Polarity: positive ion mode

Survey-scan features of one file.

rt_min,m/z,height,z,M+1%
2.27,366.416,4.2e3,-,-
2.27,704.842,2.3e4,2,66
2.27,418.264,1.8e4,1,20
2.27,362.411,1.8e4,2,35
2.27,482.879,1.4e4,3,75
2.27,301.463,1.3e4,-,-
2.27,618.381,1.2e4,-,-
2.27,362.662,1.2e4,-,-
2.27,328.669,9.8e3,2,37
2.27,373.723,8.7e3,2,44
2.27,573.794,5.9e3,-,-
2.27,390.892,5.9e3,-,-
2.27,477.558,4.8e3,-,-
2.27,477.885,4.8e3,-,-
2.28,726.823,1.9e4,2,74
2.28,484.886,1.7e4,3,61
2.28,434.902,1.5e4,-,-
2.28,326.680,1.1e4,-,-
2.28,451.686,1.1e4,-,-
2.28,476.757,8.2e3,-,-
2.28,766.298,7.6e3,2,80
2.28,723.815,6.1e3,2,85
2.28,734.804,4.5e3,-,-
2.28,236.995,4.4e3,-,-
2.28,758.314,4.1e3,-,-
2.28,326.431,1.7e4,2,24
2.28,136.062,4.8e3,-,-
2.28,327.522,4.1e3,-,-
2.29,543.953,1.7e4,3,81
2.29,357.638,9.8e3,-,-
2.29,676.323,7.7e3,-,-
2.29,308.196,7.3e3,2,45
2.29,446.261,7.2e3,-,-
2.29,463.780,6.9e3,-,-
2.29,534.609,6.7e3,3,79
2.29,70.013,5.6e3,-,-
2.29,407.196,5.5e3,-,-
2.29,385.194,4.6e3,-,-
2.29,419.883,4.1e3,3,47
2.29,417.959,4.1e3,-,-
2.30,239.149,9.3e3,-,-
2.30,304.852,7.3e3,3,59
2.30,167.549,4.6e3,-,-
2.30,418.712,4.4e3,-,-
2.30,345.151,1.6e4,-,-
2.30,594.829,1.5e4,2,60
2.30,409.537,1.4e4,3,66
2.30,456.774,1.1e4,-,-
2.30,307.407,8.3e3,-,-
2.30,341.861,7.8e3,-,-
2.30,437.173,7.5e3,-,-
2.30,371.119,7.2e3,-,-
2.30,408.245,6.0e3,2,43
2.30,230.138,5.1e3,-,-
2.30,307.657,4.7e3,-,-
2.30,422.188,4.7e3,-,-
2.30,342.201,4.7e3,-,-
2.30,711.333,4.6e3,2,68
2.30,298.670,4.5e3,-,-
2.30,304.150,4.0e3,-,-
2.31,285.687,8.4e3,-,-
2.31,334.174,5.8e3,-,-
2.31,323.198,5.3e3,-,-
2.31,293.679,5.1e3,-,-
2.31,569.321,5.1e3,-,-
2.32,487.792,8.2e3,2,58
2.32,676.826,4.9e3,2,68
2.32,319.856,4.2e3,3,56
2.32,341.203,4.2e3,-,-
2.32,634.341,2.1e4,2,81
2.32,306.136,1.5e4,3,44
2.32,623.350,1.1e4,2,76
2.32,458.696,1.1e4,2,52
2.32,601.370,1.1e4,2,63
2.32,631.332,6.1e3,2,72
2.32,724.723,5.3e3,2,91
2.32,673.819,4.4e3,2,79
2.33,601.364,1.0e4,2,64
2.33,458.702,1.0e4,1,19
2.33,612.361,9.5e3,2,70
2.33,725.717,6.8e3,2,67
2.33,243.682,5.9e3,-,-
2.33,346.221,5.5e3,-,-
2.33,450.708,4.1e3,-,-
2.33,205.097,1.8e4,1,13
2.33,430.724,1.2e4,2,48
2.33,435.238,1.0e4,-,-
2.33,431.711,9.0e3,-,-
2.33,142.065,4.6e3,-,-
2.33,435.745,4.5e3,-,-
2.34,170.059,1.3e4,-,-
2.34,159.091,9.4e3,-,-
2.34,132.080,7.8e3,-,-
2.34,117.056,6.9e3,-,-
2.34,289.049,6.8e3,-,-
2.34,244.165,6.6e3,-,-
2.34,438.587,6.5e3,3,59
2.34,439.912,6.3e3,-,-
2.34,600.279,6.2e3,2,58
2.34,361.212,5.0e3,-,-
2.34,410.697,4.9e3,-,-
2.34,593.659,4.7e3,3,102
2.34,361.463,4.6e3,-,-
2.34,427.179,7.3e3,3,53
2.34,643.272,7.1e3,1,26
2.34,387.555,6.9e3,3,60
2.34,657.776,6.8e3,2,59
2.34,199.187,5.8e3,-,-
2.34,457.757,5.7e3,-,-
2.34,115.055,5.2e3,-,-
2.34,632.284,5.2e3,2,68
2.34,640.266,4.7e3,2,76
2.34,437.753,4.2e3,-,-
2.35,340.190,6.7e3,3,56
2.35,535.875,1.0e4,-,-
2.35,425.216,9.6e3,2,46
2.35,536.077,7.8e3,-,-
2.35,535.672,7.8e3,-,-
2.35,296.129,6.5e3,3,50
2.35,509.775,5.7e3,-,-
2.35,536.281,5.5e3,-,-
2.35,708.356,5.5e3,2,49
2.35,669.841,5.3e3,-,-
2.35,414.908,5.1e3,3,67
2.35,218.974,4.5e3,-,-
2.36,369.202,1.1e4,3,59
2.36,471.046,1.1e4,-,-
2.36,588.559,8.7e3,2,37
2.36,325.520,8.4e3,-,-
2.36,470.849,8.0e3,-,-
2.36,588.304,7.3e3,2,82
2.36,471.251,6.3e3,-,-
2.36,708.106,4.7e3,2,101
2.37,510.218,7.5e3,-,-
2.37,548.164,5.9e3,-,-
2.37,532.200,5.2e3,1,33
2.37,566.885,4.3e3,-,-
2.37,274.585,1.8e4,-,-
2.37,543.260,9.2e3,2,60
2.37,346.196,5.8e3,2,48
2.37,442.891,5.3e3,3,66
2.37,456.476,4.1e3,2,43
2.37,471.453,4.0e3,-,-
2.38,577.260,8.8e3,-,-
2.38,644.854,7.1e3,2,75
2.38,473.251,6.8e3,-,-
2.38,114.091,1.8e4,-,-
2.38,507.740,6.7e3,2,50
2.38,472.908,4.6e3,-,-
2.39,727.314,1.4e4,2,75
2.39,705.321,8.3e3,2,53
2.39,735.298,7.4e3,2,77
2.39,450.743,7.1e3,2,38
2.39,470.558,6.1e3,3,63
2.39,716.318,5.6e3,2,72
2.39,766.791,5.5e3,2,82
2.39,738.302,5.1e3,2,82
2.39,473.917,4.5e3,-,-
2.39,446.216,1.5e4,2,48
2.39,371.627,1.5e4,2,35
2.39,704.297,1.2e4,-,-
2.39,272.933,7.6e3,-,-
2.39,483.209,6.6e3,3,59
2.39,438.255,5.9e3,2,39
2.39,605.286,5.4e3,-,-
2.39,435.238,5.3e3,2,45
2.39,351.727,4.3e3,-,-
2.40,419.699,5.2e3,-,-
2.40,326.175,5.2e3,-,-
2.40,417.882,4.7e3,3,69
2.40,389.702,4.1e3,-,-
2.40,437.262,8.0e3,2,40
2.40,431.195,7.9e3,2,48
2.41,340.685,1.2e4,-,-
2.41,504.992,9.8e3,2,60
2.41,338.803,6.9e3,-,-
2.41,346.225,6.0e3,-,-
2.41,236.999,4.8e3,-,-
2.41,560.745,4.5e3,-,-
2.41,331.677,4.3e3,-,-
2.41,488.728,2.3e4,2,47
2.41,505.239,9.6e3,-,-
2.41,567.038,6.3e3,-,-
2.41,397.216,5.8e3,3,54
2.41,567.283,4.7e3,-,-
2.42,315.472,1.4e4,-,-
2.42,437.570,1.2e4,3,77
2.42,472.700,1.0e4,-,-
2.42,513.255,9.7e3,2,58
2.42,655.850,8.1e3,2,73
2.42,475.708,7.2e3,-,-
2.42,596.322,7.0e3,2,55
2.42,315.803,6.9e3,-,-
2.42,464.716,6.3e3,-,-
2.42,361.201,6.2e3,2,34
2.42,261.143,5.4e3,-,-
2.42,361.454,5.2e3,-,-
2.42,389.549,5.0e3,-,-
2.42,236.995,4.7e3,-,-
2.42,281.110,4.5e3,-,-
